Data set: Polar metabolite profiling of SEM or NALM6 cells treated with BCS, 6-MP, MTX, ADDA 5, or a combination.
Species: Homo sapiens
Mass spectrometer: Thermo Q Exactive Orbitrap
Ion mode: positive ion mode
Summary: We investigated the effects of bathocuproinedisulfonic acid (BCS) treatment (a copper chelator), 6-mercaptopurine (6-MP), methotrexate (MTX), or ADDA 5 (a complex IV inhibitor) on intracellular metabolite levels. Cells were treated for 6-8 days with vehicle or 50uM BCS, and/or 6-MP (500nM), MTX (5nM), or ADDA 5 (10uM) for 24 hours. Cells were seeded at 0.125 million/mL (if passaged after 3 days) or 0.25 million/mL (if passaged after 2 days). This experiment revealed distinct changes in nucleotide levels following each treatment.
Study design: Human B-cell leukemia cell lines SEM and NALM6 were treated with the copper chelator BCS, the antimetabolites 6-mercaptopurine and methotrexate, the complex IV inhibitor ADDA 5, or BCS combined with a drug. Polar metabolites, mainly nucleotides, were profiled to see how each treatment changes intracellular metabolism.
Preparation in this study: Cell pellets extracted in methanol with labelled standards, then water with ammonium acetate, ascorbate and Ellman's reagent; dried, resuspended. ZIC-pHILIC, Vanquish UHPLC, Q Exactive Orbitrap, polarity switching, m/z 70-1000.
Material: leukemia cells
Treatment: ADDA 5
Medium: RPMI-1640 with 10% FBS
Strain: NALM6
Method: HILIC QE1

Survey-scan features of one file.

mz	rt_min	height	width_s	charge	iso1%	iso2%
142.086	2.81	1.1e5	13	-	-	-
124.093	2.84	6.3e5	21	-	-	-
721.505	2.84	4.6e5	32	-	-	-
153.065	2.84	4.1e5	21	-	-	-
438.220	2.84	3.5e5	29	-	-	-
548.061	2.84	3.4e5	38	-	-	-
435.219	2.84	3.3e5	34	-	-	-
184.060	2.84	3.0e5	19	-	-	-
445.177	2.84	2.2e5	83	-	-	-
178.097	2.84	2.1e5	21	-	-	-
370.167	2.84	1.9e5	50	-	-	-
448.232	2.84	1.7e5	61	-	-	-
355.981	2.84	1.6e5	11	-	-	-
495.025	2.84	1.6e5	22	-	-	-
211.169	2.84	1.5e5	30	-	-	-
100.075	2.84	1.3e5	18	-	-	-
167.154	2.84	1.2e5	11	-	-	-
507.259	2.84	1.2e5	10	-	-	-
351.064	2.84	1.2e5	10	-	-	-
170.081	2.84	1.1e5	8	-	-	-
150.026	2.84	1.1e5	21	-	-	-
283.092	2.87	6.4e5	16	-	-	-
124.063	2.87	4.2e5	13	-	-	-
518.256	2.87	4.1e5	34	-	-	-
208.154	2.87	3.9e5	14	-	-	-
226.070	2.87	3.1e5	16	-	-	-
204.123	2.87	2.3e5	24	-	-	-
182.092	2.87	2.1e5	16	-	-	-
338.157	2.87	1.8e5	53	-	-	-
154.097	2.87	1.4e5	19	-	-	-
246.170	2.87	1.1e5	11	-	-	-
122.071	2.89	4.6e5	30	-	-	-
170.044	2.89	3.6e5	16	-	-	-
299.087	2.89	3.2e5	11	-	-	-
307.038	2.89	3.2e5	19	-	-	-
327.118	2.89	2.9e5	14	-	-	-
109.076	2.89	2.5e5	18	-	-	-
378.169	2.89	2.4e5	54	-	-	-
341.043	2.89	1.8e5	18	-	-	-
200.091	2.89	1.7e5	27	-	-	-
